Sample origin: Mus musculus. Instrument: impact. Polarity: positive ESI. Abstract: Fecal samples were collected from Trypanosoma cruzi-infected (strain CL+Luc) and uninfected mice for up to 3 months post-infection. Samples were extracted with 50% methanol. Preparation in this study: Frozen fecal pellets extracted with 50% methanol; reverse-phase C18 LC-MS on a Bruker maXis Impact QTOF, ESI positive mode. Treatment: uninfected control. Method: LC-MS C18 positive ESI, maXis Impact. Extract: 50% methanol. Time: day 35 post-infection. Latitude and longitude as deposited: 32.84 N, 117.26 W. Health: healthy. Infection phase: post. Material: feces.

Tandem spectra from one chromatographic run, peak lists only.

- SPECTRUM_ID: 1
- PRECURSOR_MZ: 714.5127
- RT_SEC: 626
* 117.0946		754
* 133.0902		497
* 175.1361		549
* 374.2310		507
* 409.2699		569
* 432.2734		835
* 438.2896		487
* 447.2931		641
* 461.2930		999
* 490.3155		617
* 519.3370		510
* 548.3586		608
* 658.1191		563
* 658.4486		705

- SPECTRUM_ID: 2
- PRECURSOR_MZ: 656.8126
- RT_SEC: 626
* 117.0951		647
* 175.1352		430
* 380.2511		416
* 389.2534		591
* 409.2688		541
* 419.2654		511
* 447.2928		503
* 453.2963		464
* 482.3172		493
* 505.3348		568
* 563.3777		546
* 653.1906		423
* 653.4366		999
* 653.6852		453

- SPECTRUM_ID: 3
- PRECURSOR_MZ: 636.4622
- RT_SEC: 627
* 117.0940		958
* 373.2397		647
* 380.2495		624
* 389.2532		824
* 402.2603		999
* 409.2690		686
* 431.2812		899
* 433.2790		767
* 438.2903		683
* 447.2941		924
* 460.3032		870
* 460.8043		539
* 467.3106		708
* 489.3230		698

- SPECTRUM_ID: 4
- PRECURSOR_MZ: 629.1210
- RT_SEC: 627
* 87.0471		555
* 99.0845		583
* 108.0896		797
* 115.0799		529
* 117.0940		904
* 137.1090		406
* 157.1253		673
* 175.1362		604
* 389.2519		745
* 447.2939		737
* 505.3358		739
* 563.3768		668
* 621.4210		649
* 627.4153		999

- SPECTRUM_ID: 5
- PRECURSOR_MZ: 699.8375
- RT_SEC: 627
* 117.0937		878
* 381.2382		678
* 389.2522		781
* 409.2680		863
* 410.2583		698
* 439.2808		831
* 447.2922		781
* 467.3083		703
* 468.3010		999
* 497.3238		759
* 526.3441		639
* 643.4403		674
* 643.7743		666
* 697.4648		852

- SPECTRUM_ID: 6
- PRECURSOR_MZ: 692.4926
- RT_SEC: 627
* 87.0486		372
* 99.0828		481
* 108.0893		541
* 115.0784		371
* 117.0940		999
* 157.1258		658
* 175.1351		930
* 233.1776		460
* 389.2488		460
* 419.2627		391
* 447.2953		497
* 505.3312		456
* 621.4202		423
* 679.4561		379

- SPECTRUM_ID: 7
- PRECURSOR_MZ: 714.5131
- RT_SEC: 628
* 117.0944		644
* 374.2304		602
* 380.2478		526
* 389.2516		645
* 403.2500		714
* 409.2712		598
* 432.2719		751
* 447.2925		535
* 461.2924		615
* 490.3127		630
* 548.3572		584
* 692.1379		709
* 692.4687		999
* 692.8054		692

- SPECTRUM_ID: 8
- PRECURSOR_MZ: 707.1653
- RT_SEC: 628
* 99.0843		768
* 117.0942		999
* 157.1250		600
* 175.1361		858
* 389.2523		603
* 409.2694		773
* 410.2577		637
* 438.2888		655
* 447.2946		992
* 505.3349		883
* 526.3458		741
* 563.3774		795
* 621.4198		652
* 679.4592		703

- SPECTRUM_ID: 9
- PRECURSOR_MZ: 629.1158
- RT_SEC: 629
* 108.0897		713
* 115.0790		488
* 117.0946		818
* 157.1252		500
* 175.1356		674
* 233.1768		469
* 380.2469		435
* 389.2527		646
* 409.2683		454
* 447.2927		999
* 505.3368		780
* 563.3777		742
* 621.4196		744
* 627.4103		440

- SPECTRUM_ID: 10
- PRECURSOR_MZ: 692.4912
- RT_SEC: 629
* 99.0837		344
* 108.0894		473
* 115.0781		586
* 117.0941		999
* 157.1246		608
* 175.1360		799
* 389.2529		676
* 446.2850		455
* 447.2924		637
* 475.3079		458
* 505.3355		588
* 563.3768		454
* 621.4217		423
* 679.4632		448

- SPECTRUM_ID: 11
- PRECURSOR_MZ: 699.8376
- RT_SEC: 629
* 117.0938		999
* 381.2366		639
* 389.2494		695
* 391.2304		767
* 409.2668		830
* 410.2601		900
* 438.2877		925
* 439.2785		969
* 447.2920		915
* 467.3096		764
* 468.3011		969
* 497.3198		830
* 505.3329		639
* 526.3438		747

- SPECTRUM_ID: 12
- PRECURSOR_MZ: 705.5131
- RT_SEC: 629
* 117.0941		281
* 175.1342		205
* 389.2514		239
* 409.2666		203
* 439.2834		205
* 447.2916		269
* 467.3091		201
* 505.3346		294
* 621.4180		227
* 679.4570		236
* 701.8022		655
* 702.1364		999
* 702.4703		939
* 702.8069		361

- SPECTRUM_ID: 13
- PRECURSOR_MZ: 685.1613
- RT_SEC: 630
* 117.0945		618
* 175.1362		784
* 388.2448		736
* 389.2529		651
* 405.2479		738
* 409.2691		800
* 417.2673		757
* 438.2896		665
* 446.2847		817
* 447.2930		860
* 463.2884		644
* 475.3076		999
* 504.3291		845
* 505.3363		659

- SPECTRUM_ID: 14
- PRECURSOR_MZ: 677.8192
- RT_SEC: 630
* 108.0893		628
* 115.0780		448
* 117.0950		720
* 137.1089		363
* 157.1251		428
* 175.1353		620
* 233.1767		358
* 389.2533		430
* 447.2950		544
* 505.3344		489
* 674.9479		702
* 675.1961		999
* 675.4467		896
* 675.6982		421

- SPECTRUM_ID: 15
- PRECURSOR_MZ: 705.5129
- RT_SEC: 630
* 117.0938		200
* 389.2519		200
* 439.2831		193
* 447.2944		209
* 468.3017		183
* 505.3363		192
* 526.3441		183
* 563.3765		162
* 621.4187		231
* 679.4652		207
* 701.8015		676
* 702.1392		999
* 702.4715		723
* 702.8108		260

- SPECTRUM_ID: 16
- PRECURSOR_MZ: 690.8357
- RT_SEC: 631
* 117.0941		667
* 175.1366		777
* 389.2535		556
* 417.2643		456
* 447.2931		699
* 505.3348		639
* 563.3774		461
* 679.4594		474
* 687.4642		772
* 687.7988		999
* 688.1334		541
* 688.4666		633
* 688.7162		479
* 688.9700		492

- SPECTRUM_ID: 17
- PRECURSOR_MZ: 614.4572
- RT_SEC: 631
* 87.0483		502
* 99.0851		347
* 108.0887		999
* 115.0790		575
* 117.0945		928
* 137.1100		428
* 157.1252		617
* 166.1302		511
* 175.1357		839
* 233.1770		401
* 389.2526		596
* 447.2957		910
* 505.3359		752
* 563.3790		629

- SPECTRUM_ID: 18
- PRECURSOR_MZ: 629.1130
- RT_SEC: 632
* 117.0938		551
* 175.1366		449
* 313.2010		379
* 380.2469		415
* 389.2530		778
* 409.2690		460
* 438.2906		475
* 447.2933		999
* 467.3128		406
* 496.3320		362
* 505.3360		929
* 563.3770		736
* 621.4185		963

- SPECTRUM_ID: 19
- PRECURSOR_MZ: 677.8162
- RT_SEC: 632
* 87.0478		490
* 108.0895		565
* 115.0790		481
* 117.0944		999
* 175.1356		788
* 233.1782		527
* 389.2491		512
* 447.2949		660
* 505.3354		638
* 563.3784		570
* 621.4168		545
* 674.9463		475
* 675.1918		974
* 675.4421		640

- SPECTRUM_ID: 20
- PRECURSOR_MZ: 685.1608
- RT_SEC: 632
* 117.0939		866
* 380.2473		703
* 388.2446		627
* 389.2522		794
* 405.2466		723
* 409.2684		807
* 417.2661		948
* 438.2891		846
* 446.2879		966
* 446.7878		583
* 447.2914		966
* 467.3098		613
* 475.3073		999
* 505.3347		666

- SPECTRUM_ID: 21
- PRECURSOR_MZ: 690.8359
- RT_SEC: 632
* 175.1364		410
* 389.2523		522
* 417.2655		387
* 447.2920		781
* 475.3058		401
* 505.3370		550
* 563.3771		435
* 679.4620		459
* 687.1238		598
* 687.4614		999
* 687.7983		925
* 688.1351		452
* 688.4631		477
* 688.7165		577

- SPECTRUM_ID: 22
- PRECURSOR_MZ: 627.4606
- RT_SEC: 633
* 117.0936		514
* 175.1355		369
* 331.2128		355
* 371.2443		340
* 380.2468		597
* 389.2518		830
* 409.2673		499
* 438.2886		614
* 447.2921		999
* 467.3074		438
* 496.3315		419
* 505.3334		789
* 563.3771		652
* 621.4178		987

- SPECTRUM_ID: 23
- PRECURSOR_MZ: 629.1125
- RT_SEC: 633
* 117.0939		527
* 313.2007		384
* 380.2478		467
* 389.2511		845
* 409.2673		450
* 438.2878		569
* 447.2922		999
* 467.3087		518
* 496.3293		489
* 505.3349		786
* 563.3763		604
* 621.4161		835

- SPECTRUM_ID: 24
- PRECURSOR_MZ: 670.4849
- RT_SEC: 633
* 117.0949		706
* 380.2469		607
* 389.2521		595
* 395.2527		636
* 409.2675		679
* 419.2621		699
* 424.2734		999
* 438.2888		660
* 447.2924		794
* 453.2940		990
* 467.3089		508
* 477.3048		512
* 482.3148		656
* 511.3357		648

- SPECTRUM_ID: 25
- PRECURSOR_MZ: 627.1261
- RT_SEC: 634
* 117.0940		501
* 175.1359		386
* 331.2094		308
* 380.2488		455
* 389.2520		746
* 409.2672		381
* 438.2879		679
* 438.7910		315
* 447.2929		995
* 467.3083		444
* 496.3302		442
* 505.3366		625
* 563.3749		703
* 621.4180		999

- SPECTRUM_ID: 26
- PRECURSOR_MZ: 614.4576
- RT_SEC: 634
* 87.0474		440
* 99.0835		369
* 108.0893		999
* 115.0783		353
* 117.0940		667
* 137.1107		255
* 157.1249		477
* 166.1290		220
* 175.1356		590
* 233.1759		260
* 389.2517		431
* 447.2923		686
* 505.3340		535
* 563.3770		447

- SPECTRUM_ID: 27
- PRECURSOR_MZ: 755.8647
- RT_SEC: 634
* 99.0828		670
* 117.0936		999
* 133.0892		506
* 157.1249		625
* 175.1348		552
* 389.2537		533
* 447.2917		502
* 563.3768		481
* 677.4561		920
* 677.7955		883
* 678.4584		500
* 692.4687		493
* 737.5040		550
* 741.1678		951

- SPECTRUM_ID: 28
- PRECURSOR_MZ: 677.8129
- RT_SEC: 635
* 117.0946		866
* 175.1365		526
* 380.2468		568
* 389.2501		610
* 419.2636		592
* 424.2737		664
* 438.2869		640
* 447.2925		999
* 453.2948		743
* 482.3152		524
* 505.3324		757
* 563.3761		707
* 621.4183		705
* 651.4304		525

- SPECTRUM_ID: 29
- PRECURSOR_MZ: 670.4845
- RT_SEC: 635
* 117.0945		831
* 175.1356		553
* 380.2472		725
* 389.2506		668
* 395.2530		828
* 409.2688		935
* 424.2745		921
* 438.2907		913
* 447.2946		840
* 453.2945		999
* 467.3093		617
* 482.3149		786
* 505.3352		550
* 511.3361		760

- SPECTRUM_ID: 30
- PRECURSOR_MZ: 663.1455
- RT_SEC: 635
* 87.0472		499
* 99.0836		418
* 108.0888		999
* 115.0786		375
* 117.0954		905
* 157.1251		535
* 175.1366		634
* 233.1768		470
* 389.2539		620
* 433.2810		303
* 447.2926		769
* 505.3375		644
* 563.3799		318
* 621.4191		380

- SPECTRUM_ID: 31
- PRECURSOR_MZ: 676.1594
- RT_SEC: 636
* 117.0944		684
* 175.1351		581
* 389.2521		559
* 395.2522		540
* 409.2677		604
* 424.2765		543
* 447.2934		999
* 453.2944		738
* 482.3163		608
* 505.3350		760
* 563.3777		769
* 651.4304		711
* 673.1202		646
* 673.4599		544

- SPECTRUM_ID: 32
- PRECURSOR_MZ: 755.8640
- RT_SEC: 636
* 117.0935		999
* 175.1366		521
* 186.1267		651
* 389.2545		619
* 447.2947		689
* 454.2888		716
* 541.3488		593
* 563.3756		686
* 677.7936		868
* 678.1278		679
* 737.5029		564
* 740.8389		549
* 741.1636		986
* 741.4958		515

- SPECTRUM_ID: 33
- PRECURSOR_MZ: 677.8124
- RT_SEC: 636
* 117.0946		688
* 389.2540		816
* 409.2675		632
* 438.2917		646
* 447.2937		999
* 453.2978		743
* 505.3356		676
* 563.3774		578
* 621.4192		678
* 675.4489		589

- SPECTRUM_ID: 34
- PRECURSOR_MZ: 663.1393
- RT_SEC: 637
* 87.0484		614
* 99.0843		635
* 108.0890		819
* 117.0941		999
* 157.1243		631
* 175.1359		854
* 233.1779		522
* 389.2519		772
* 433.2800		616
* 447.2940		948
* 460.3019		586
* 505.3346		921
* 563.3777		713
* 607.4006		550

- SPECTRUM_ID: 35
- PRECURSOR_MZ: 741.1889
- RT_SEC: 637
* 99.0840		589
* 117.0949		999
* 157.1251		714
* 175.1359		827
* 233.1754		645
* 402.2623		648
* 438.2919		612
* 447.2964		719
* 461.2968		986
* 505.3345		610
* 519.3370		699
* 563.3762		621
* 621.4177		817
* 737.5009		883

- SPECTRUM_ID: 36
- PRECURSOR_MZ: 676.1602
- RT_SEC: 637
* 117.0941		586
* 175.1348		569
* 389.2541		637
* 395.2538		514
* 419.2630		651
* 424.2744		597
* 438.2888		676
* 447.2941		999
* 477.3050		569
* 482.3208		737
* 505.3371		659
* 563.3733		583
* 621.4195		744
* 651.4297		642

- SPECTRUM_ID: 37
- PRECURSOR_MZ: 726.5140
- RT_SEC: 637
* 99.0838		655
* 108.0894		542
* 117.0949		999
* 157.1251		519
* 175.1349		593
* 389.2515		511
* 424.2738		625
* 447.2972		478
* 453.2917		497
* 677.4598		723
* 677.7951		871
* 679.4648		496
* 706.8109		485
* 723.4848		627

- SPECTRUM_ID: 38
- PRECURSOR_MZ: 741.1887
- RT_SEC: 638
* 117.0939		833
* 403.2500		583
* 432.2692		894
* 447.2937		999
* 461.2896		593
* 467.3103		690
* 490.3143		686
* 505.3321		767
* 519.3343		631
* 621.4172		592
* 679.4561		740
* 726.1627		848
* 726.4924		862
* 737.4975		908

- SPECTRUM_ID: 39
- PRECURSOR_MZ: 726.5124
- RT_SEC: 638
* 115.0795		564
* 117.0944		999
* 157.1251		586
* 175.1362		649
* 233.1745		563
* 389.2498		572
* 447.2931		618
* 468.3015		490
* 482.3157		474
* 505.3328		467
* 511.3336		465
* 677.4607		496

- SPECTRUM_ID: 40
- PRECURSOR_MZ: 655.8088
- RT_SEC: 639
* 117.0943		729
* 389.2520		754
* 402.2612		957
* 409.2678		883
* 431.2802		999
* 433.2764		691
* 438.2879		877
* 447.2934		825
* 460.3014		815
* 467.3108		699
* 489.3224		728
* 652.9298		609
* 653.1788		756
* 653.4335		916

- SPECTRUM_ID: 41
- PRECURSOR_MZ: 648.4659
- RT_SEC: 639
* 99.0837		454
* 108.0899		675
* 117.0936		984
* 137.1111		529
* 157.1252		671
* 175.1351		895
* 380.2491		459
* 389.2505		867
* 409.2689		503
* 447.2910		999
* 505.3350		855
* 563.3738		551
* 621.4157		827
* 628.7614		504

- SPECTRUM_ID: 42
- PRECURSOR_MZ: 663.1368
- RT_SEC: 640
* 117.0938		999
* 375.2351		537
* 389.2520		613
* 402.2587		557
* 431.2808		677
* 433.2772		532
* 447.2938		724
* 460.3020		737
* 505.3346		811
* 563.3776		819
* 621.4174		815

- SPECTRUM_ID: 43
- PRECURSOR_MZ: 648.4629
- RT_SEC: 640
* 99.0829		366
* 108.0895		544
* 115.0787		536
* 117.0944		953
* 157.1254		375
* 175.1358		605
* 380.2470		666
* 389.2508		832
* 409.2689		534
* 438.2896		408
* 447.2920		999
* 505.3350		862
* 563.3740		617
* 621.4195		859

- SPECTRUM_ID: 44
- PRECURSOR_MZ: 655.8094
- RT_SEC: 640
* 117.0940		784
* 373.2384		605
* 380.2467		576
* 389.2530		689
* 402.2607		881
* 409.2692		716
* 431.2821		999
* 433.2775		598
* 438.2877		888
* 447.2918		771
* 460.3018		967
* 467.3097		684
* 489.3228		705
* 653.4318		570

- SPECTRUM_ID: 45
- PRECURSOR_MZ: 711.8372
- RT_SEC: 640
* 108.0897		548
* 115.0795		418
* 117.0941		999
* 157.1246		481
* 175.1351		627
* 389.2529		535
* 417.2634		427
* 447.2926		840
* 504.3303		725
* 505.3347		684
* 621.4172		411
* 663.1158		444
* 679.4611		613
* 692.4655		463

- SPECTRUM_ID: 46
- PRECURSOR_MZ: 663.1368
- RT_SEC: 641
* 117.0939		806
* 389.2498		704
* 409.2677		638
* 431.2820		999
* 433.2760		843
* 447.2939		736
* 460.3028		699
* 505.3351		822
* 549.3601		708
* 563.3745		920
* 607.4026		672
* 621.4194		778

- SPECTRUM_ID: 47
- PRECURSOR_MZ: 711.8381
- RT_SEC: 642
* 115.0791		517
* 117.0931		998
* 175.1348		731
* 389.2497		895
* 417.2631		564
* 438.2873		707
* 446.2864		524
* 447.2928		999
* 475.3087		591
* 504.3268		507
* 505.3357		716
* 563.3719		565
* 621.4143		508
* 679.4605		643

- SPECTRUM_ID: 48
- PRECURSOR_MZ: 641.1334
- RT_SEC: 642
* 117.0940		495
* 175.1357		398
* 351.2270		379
* 380.2478		730
* 389.2511		783
* 409.2688		938
* 438.2886		999
* 438.7899		413
* 447.2929		950
* 467.3093		967
* 467.8111		439
* 496.3307		638
* 505.3344		568
* 525.3504		436

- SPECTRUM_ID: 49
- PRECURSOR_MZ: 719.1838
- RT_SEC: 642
* 117.0941		602
* 409.2712		578
* 410.2580		463
* 438.2921		477
* 439.2798		654
* 447.2949		537
* 467.3047		444
* 468.3002		645
* 497.3242		512
* 662.7867		773
* 663.1167		999
* 663.4526		667
* 697.1426		548
* 697.4756		439

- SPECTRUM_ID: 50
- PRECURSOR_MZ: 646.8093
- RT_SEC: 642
* 108.0893		502
* 117.0946		584
* 380.2494		466
* 389.2519		717
* 409.2675		560
* 438.2901		478
* 447.2944		999
* 467.3118		532
* 505.3338		726
* 563.3757		943
* 621.4155		860
* 643.4382		502
* 643.7706		626
* 644.1083		455

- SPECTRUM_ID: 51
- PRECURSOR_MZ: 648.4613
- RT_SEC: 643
* 117.0946		513
* 175.1356		375
* 313.1993		378
* 380.2467		504
* 389.2500		803
* 409.2679		499
* 438.2873		650
* 447.2943		999
* 467.3100		486
* 496.3319		454
* 505.3342		692
* 563.3739		682
* 621.4199		686
* 645.6765		364

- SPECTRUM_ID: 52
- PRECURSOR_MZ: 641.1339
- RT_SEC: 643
* 117.0937		520
* 380.2476		859
* 380.7497		390
* 389.2517		745
* 409.2683		857
* 409.7693		396
* 438.2884		948
* 438.7905		557
* 447.2938		999
* 467.3101		867
* 467.8115		476
* 496.3301		674
* 505.3328		558
* 525.3485		407

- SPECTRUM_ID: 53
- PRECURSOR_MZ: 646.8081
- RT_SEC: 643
* 117.0948		439
* 175.1342		476
* 331.2111		459
* 380.2459		501
* 389.2509		968
* 409.2691		794
* 438.2880		686
* 447.2938		999
* 467.3128		712
* 496.3327		536
* 505.3357		970
* 563.3759		864
* 621.4161		972
* 643.7731		531

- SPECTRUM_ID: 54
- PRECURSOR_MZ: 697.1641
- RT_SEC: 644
* 108.0886		621
* 117.0942		999
* 157.1266		798
* 175.1351		891
* 233.1757		630
* 389.2522		645
* 438.2893		500
* 447.2902		634
* 505.3338		518
* 563.3755		703
* 621.4176		557
* 648.7742		480
* 677.7927		576
* 679.4656		520

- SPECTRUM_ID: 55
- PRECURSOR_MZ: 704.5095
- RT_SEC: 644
* 175.1357		500
* 388.2471		563
* 389.2520		510
* 409.2683		722
* 417.2644		702
* 438.2895		615
* 446.2848		999
* 447.2937		693
* 467.3072		495
* 475.3073		651
* 504.3277		596
* 505.3324		501
* 648.1089		843
* 648.4427		750

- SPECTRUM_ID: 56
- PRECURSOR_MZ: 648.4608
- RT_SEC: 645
* 117.0934		493
* 380.2465		510
* 389.2516		787
* 409.2677		617
* 438.2873		792
* 447.2918		999
* 467.3092		618
* 496.3311		532
* 505.3342		861
* 563.3746		769
* 621.4171		741
* 645.4271		598
* 645.6779		799
* 645.9282		717

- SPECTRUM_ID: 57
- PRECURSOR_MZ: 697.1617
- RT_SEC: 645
* 108.0892		558
* 117.0944		939
* 157.1252		542
* 175.1356		801
* 233.1746		524
* 389.2527		693
* 447.2890		999
* 453.2957		588
* 467.3080		788
* 505.3346		607
* 511.3332		585
* 563.3754		581
* 651.4285		619
* 679.4604		781

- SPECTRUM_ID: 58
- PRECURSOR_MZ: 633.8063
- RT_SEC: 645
* 87.0479		367
* 99.0839		289
* 108.0894		999
* 115.0785		466
* 117.0938		625
* 137.1082		365
* 157.1253		365
* 175.1345		593
* 233.1777		344
* 389.2516		597
* 447.2927		507
* 505.3323		380
* 563.3770		416
* 621.4180		334

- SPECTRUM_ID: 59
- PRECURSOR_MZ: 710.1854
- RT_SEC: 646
* 117.0932		578
* 389.2491		451
* 417.2617		419
* 446.2857		419
* 447.2951		403
* 475.3029		422
* 504.3236		444
* 505.3320		521
* 621.4166		392
* 679.4562		433
* 706.4688		642
* 706.8059		999
* 707.1417		979
* 707.4758		377

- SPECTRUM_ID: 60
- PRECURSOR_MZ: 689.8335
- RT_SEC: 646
* 117.0936		563
* 175.1358		530
* 389.2516		514
* 395.2517		656
* 409.2686		631
* 424.2715		888
* 438.2885		726
* 447.2929		628
* 453.2942		799
* 467.3095		577
* 482.3147		999
* 496.3321		598
* 511.3344		512
* 540.3576		592

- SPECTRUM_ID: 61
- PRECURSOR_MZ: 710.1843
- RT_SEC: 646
* 417.2652		430
* 438.2885		343
* 446.2859		391
* 447.2918		472
* 475.3056		384
* 504.3274		295
* 505.3365		333
* 533.3457		326
* 621.4172		369
* 679.4597		373
* 706.4786		649
* 706.8061		960
* 707.1445		999
* 707.4694		462

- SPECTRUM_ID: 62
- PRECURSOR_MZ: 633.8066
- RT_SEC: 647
* 87.0480		599
* 108.0889		999
* 115.0786		328
* 117.0941		651
* 137.1101		461
* 157.1253		689
* 166.1312		338
* 175.1348		501
* 233.1744		259
* 389.2528		443
* 447.2913		613
* 505.3337		523
* 563.3771		499
* 621.4174		294

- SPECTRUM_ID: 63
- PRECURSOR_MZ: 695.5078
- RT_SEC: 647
* 117.0940		659
* 389.2522		479
* 409.2679		543
* 419.2617		471
* 424.2715		606
* 438.2873		542
* 447.2929		796
* 453.2939		448
* 505.3368		528
* 563.3781		555
* 648.4434		490
* 679.4646		514
* 692.1329		500
* 692.4671		999

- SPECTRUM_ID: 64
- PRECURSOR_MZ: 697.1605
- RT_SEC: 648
* 117.0949		977
* 419.2649		733
* 424.2772		759
* 447.2975		810
* 453.2974		999
* 467.3087		713
* 477.3064		836
* 482.3209		928
* 505.3377		836
* 511.3344		802
* 679.4645		776

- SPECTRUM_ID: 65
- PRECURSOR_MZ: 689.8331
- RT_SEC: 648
* 117.0951		627
* 380.2493		739
* 389.2536		632
* 395.2550		999
* 409.2716		784
* 419.2639		812
* 424.2740		993
* 438.2920		875
* 447.2964		715
* 453.2971		876
* 453.8015		568
* 467.3119		645
* 482.3187		841
* 511.3378		663

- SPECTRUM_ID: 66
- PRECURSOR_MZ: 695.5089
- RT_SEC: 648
* 117.0943		927
* 380.2521		754
* 389.2544		744
* 438.2934		808
* 447.2979		982
* 453.2979		999
* 482.3245		754
* 505.3351		817
* 563.3810		832
* 621.4219		803
* 679.4623		765
* 692.4736		944
* 693.2116		703
* 693.4722		776

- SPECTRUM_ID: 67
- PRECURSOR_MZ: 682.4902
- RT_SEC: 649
* 108.0907		575
* 117.0949		861
* 132.1064		491
* 157.1253		478
* 175.1353		497
* 233.1771		470
* 447.2961		616
* 621.4212		579
* 662.7872		600
* 663.1223		538
* 663.4590		462
* 678.9570		999
* 679.2062		868
* 679.4597		856

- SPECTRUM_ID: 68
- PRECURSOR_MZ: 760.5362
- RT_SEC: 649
* 99.0839		482
* 117.0936		668
* 157.1246		659
* 175.1359		493
* 233.1809		462
* 389.2542		565
* 446.2877		620
* 447.2941		567
* 648.4432		515
* 696.8133		999
* 697.1489		933
* 697.4818		506
* 711.4873		791
* 711.8223		655

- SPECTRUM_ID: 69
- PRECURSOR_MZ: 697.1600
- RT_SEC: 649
* 389.2548		909
* 424.2745		995
* 438.2887		773
* 447.2950		999
* 453.2972		858
* 467.3081		748
* 482.3180		846
* 505.3369		806
* 621.4166		862
* 679.4608		847

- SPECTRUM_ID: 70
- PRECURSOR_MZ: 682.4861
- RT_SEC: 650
* 115.0785		464
* 117.0947		924
* 157.1252		515
* 175.1361		678
* 402.2625		480
* 438.2890		482
* 447.2954		820
* 505.3386		490
* 563.3766		421
* 621.4197		571
* 662.7894		439
* 678.9528		683
* 679.4595		999
* 680.4685		588

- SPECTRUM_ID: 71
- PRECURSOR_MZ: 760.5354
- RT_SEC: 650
* 117.0940		999
* 233.1767		532
* 403.2531		587
* 438.2885		604
* 475.3103		497
* 548.3575		565
* 563.3740		565
* 682.4691		600
* 696.8074		729
* 697.1448		849
* 711.8167		649
* 712.1567		554
* 745.5075		589
* 745.8401		639

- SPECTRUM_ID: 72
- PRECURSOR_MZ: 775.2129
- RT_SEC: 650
* 117.0935		286
* 175.1379		323
* 409.2673		380
* 438.2909		369
* 447.2986		368
* 467.3119		280
* 483.3064		381
* 496.3306		288
* 696.8093		999
* 697.1432		802
* 697.4765		338
* 760.1879		745
* 760.5229		536
* 760.8549		331

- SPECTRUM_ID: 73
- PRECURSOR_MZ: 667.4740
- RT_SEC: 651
* 108.0889		248
* 117.0943		255
* 438.2828		210
* 447.2915		289
* 467.3072		180
* 505.3350		228
* 563.3734		192
* 621.4230		219
* 648.1075		903
* 648.4435		999
* 648.7801		735
* 649.1144		290
* 664.1227		328
* 664.4573		226

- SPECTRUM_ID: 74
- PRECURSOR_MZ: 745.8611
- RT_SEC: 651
* 117.0950		465
* 157.1255		480
* 175.1340		470
* 233.1787		458
* 395.2537		499
* 424.2750		685
* 482.3113		418
* 489.3162		413
* 505.3372		541
* 682.4637		521
* 696.8112		927
* 697.1417		999
* 697.4745		818
* 726.4902		401

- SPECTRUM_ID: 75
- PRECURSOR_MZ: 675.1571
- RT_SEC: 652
* 117.0941		766
* 175.1361		499
* 373.2395		582
* 380.2492		687
* 402.2604		712
* 409.2689		821
* 431.2837		979
* 433.2785		655
* 438.2891		999
* 447.2915		766
* 460.3031		915
* 467.3102		802
* 489.3189		732
* 518.3459		613

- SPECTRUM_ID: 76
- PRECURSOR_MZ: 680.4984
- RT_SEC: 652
* 389.2499		582
* 431.2792		433
* 447.2925		541
* 460.3032		495
* 489.3227		519
* 563.3787		462
* 677.4574		999
* 677.7098		612
* 677.7913		492
* 677.9597		774
* 678.2079		601
* 678.4507		943
* 678.6984		830
* 678.9536		585

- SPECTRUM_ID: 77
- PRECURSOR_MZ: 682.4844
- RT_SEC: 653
* 117.0938		685
* 389.2541		716
* 402.2621		544
* 409.2678		656
* 431.2788		575
* 433.2780		555
* 438.2893		621
* 447.2945		714
* 460.3014		847
* 489.3217		613
* 505.3339		588
* 563.3752		579
* 621.4174		636
* 679.4589		999

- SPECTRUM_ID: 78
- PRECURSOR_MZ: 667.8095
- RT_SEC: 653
* 108.0893		444
* 117.0930		588
* 175.1350		526
* 389.2516		743
* 409.2680		695
* 438.2869		498
* 447.2924		777
* 505.3340		593
* 525.3476		458
* 563.3738		481
* 621.4178		489
* 648.1079		800
* 648.4423		999
* 648.7780		467

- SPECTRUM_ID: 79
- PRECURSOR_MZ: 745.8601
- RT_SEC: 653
* 99.0826		999
* 117.0942		781
* 157.1253		657
* 175.1355		639
* 417.2646		607
* 467.3110		673
* 468.8025		808
* 497.3189		662
* 679.4617		714
* 682.1285		653
* 682.4683		860
* 682.8051		653
* 697.1418		778
* 739.4860		664

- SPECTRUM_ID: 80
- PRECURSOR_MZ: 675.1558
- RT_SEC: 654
* 373.2393		677
* 380.2462		758
* 389.2518		674
* 402.2601		902
* 409.2685		770
* 431.2803		933
* 433.2771		661
* 438.2902		836
* 447.2942		764
* 460.3042		999
* 489.3232		764
* 496.3294		567
* 505.3354		615
* 518.3453		600

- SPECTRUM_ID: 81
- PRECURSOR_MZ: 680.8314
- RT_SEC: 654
* 389.2523		604
* 431.2801		658
* 433.2759		627
* 447.2942		695
* 460.3054		641
* 563.3756		619
* 621.4156		614
* 677.4549		999
* 677.7111		984
* 677.7904		570
* 677.9559		659
* 678.1296		573
* 678.4551		870
* 678.7004		562

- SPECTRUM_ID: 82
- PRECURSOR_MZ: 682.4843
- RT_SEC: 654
* 117.0946		850
* 389.2542		814
* 402.2610		723
* 431.2818		904
* 433.2799		850
* 438.2903		796
* 447.2910		999
* 460.3044		809
* 489.3250		827
* 496.3329		807
* 505.3326		895
* 621.4155		816
* 665.4449		780
* 679.4609		775

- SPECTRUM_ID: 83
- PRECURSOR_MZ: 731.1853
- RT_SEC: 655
* 108.0891		412
* 117.0941		681
* 157.1241		434
* 175.1354		406
* 409.2706		420
* 417.2644		430
* 446.2826		423
* 447.2907		511
* 505.3371		413
* 563.3775		536
* 682.1310		468
* 682.4650		999
* 682.8041		721
* 711.4864		536

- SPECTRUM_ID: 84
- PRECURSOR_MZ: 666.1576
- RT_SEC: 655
* 117.0943		499
* 175.1354		415
* 389.2536		467
* 409.2680		414
* 438.2907		555
* 447.2943		634
* 467.3071		326
* 496.3332		319
* 505.3350		490
* 563.3761		472
* 621.4177		489
* 662.7867		602
* 663.1212		999
* 663.4542		535

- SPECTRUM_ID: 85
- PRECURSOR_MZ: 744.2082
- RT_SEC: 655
* 117.0951		250
* 410.2622		325
* 439.2768		329
* 447.2968		289
* 505.3365		219
* 526.3464		237
* 621.4164		242
* 667.4560		219
* 679.4604		241
* 682.1276		224
* 682.4597		269
* 740.4976		999
* 740.8309		943
* 741.1644		661

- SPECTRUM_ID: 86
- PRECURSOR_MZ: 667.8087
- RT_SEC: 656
* 117.0946		498
* 175.1356		394
* 380.2487		581
* 389.2541		871
* 409.2701		556
* 438.2913		891
* 438.7917		462
* 447.2940		999
* 467.3102		873
* 496.3319		556
* 505.3345		832
* 525.3528		390
* 563.3765		677
* 621.4197		805

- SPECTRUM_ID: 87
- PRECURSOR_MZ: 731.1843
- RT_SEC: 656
* 117.0940		917
* 157.1262		739
* 175.1356		692
* 438.2902		891
* 447.2910		745
* 475.3121		668
* 505.3333		819
* 563.3762		915
* 621.4250		821
* 667.7909		769
* 679.4636		673
* 682.1341		999
* 682.4650		940
* 682.8087		787

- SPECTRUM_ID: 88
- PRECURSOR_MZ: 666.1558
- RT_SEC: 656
* 117.0955		668
* 175.1357		507
* 380.2487		521
* 389.2530		943
* 409.2704		747
* 438.2885		961
* 447.2928		978
* 467.3125		853
* 496.3306		656
* 505.3341		999
* 563.3764		864
* 621.4204		944
* 662.7857		575
* 663.1192		688

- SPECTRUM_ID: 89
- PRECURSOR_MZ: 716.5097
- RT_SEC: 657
* 108.0896		452
* 117.0941		476
* 186.1270		346
* 447.2899		433
* 453.2951		366
* 667.4520		449
* 667.7938		766
* 668.1257		404
* 696.8080		999
* 697.1423		863
* 697.4799		409
* 697.8130		375
* 714.4835		626
* 714.9695		428

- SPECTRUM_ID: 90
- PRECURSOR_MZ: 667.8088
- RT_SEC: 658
* 380.2485		649
* 389.2532		921
* 409.2672		815
* 438.2884		820
* 438.7888		469
* 447.2937		986
* 467.3095		936
* 496.3299		635
* 505.3362		917
* 525.3533		512
* 563.3774		696
* 621.4178		999

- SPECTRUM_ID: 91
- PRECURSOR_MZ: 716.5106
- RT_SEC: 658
* 117.0956		473
* 157.1274		425
* 175.1358		492
* 186.1271		466
* 667.4568		683
* 667.7863		999
* 668.1315		459
* 679.4628		456
* 696.8128		501
* 697.1440		548
* 713.9803		469
* 714.2246		438
* 714.4795		524
* 714.9742		565
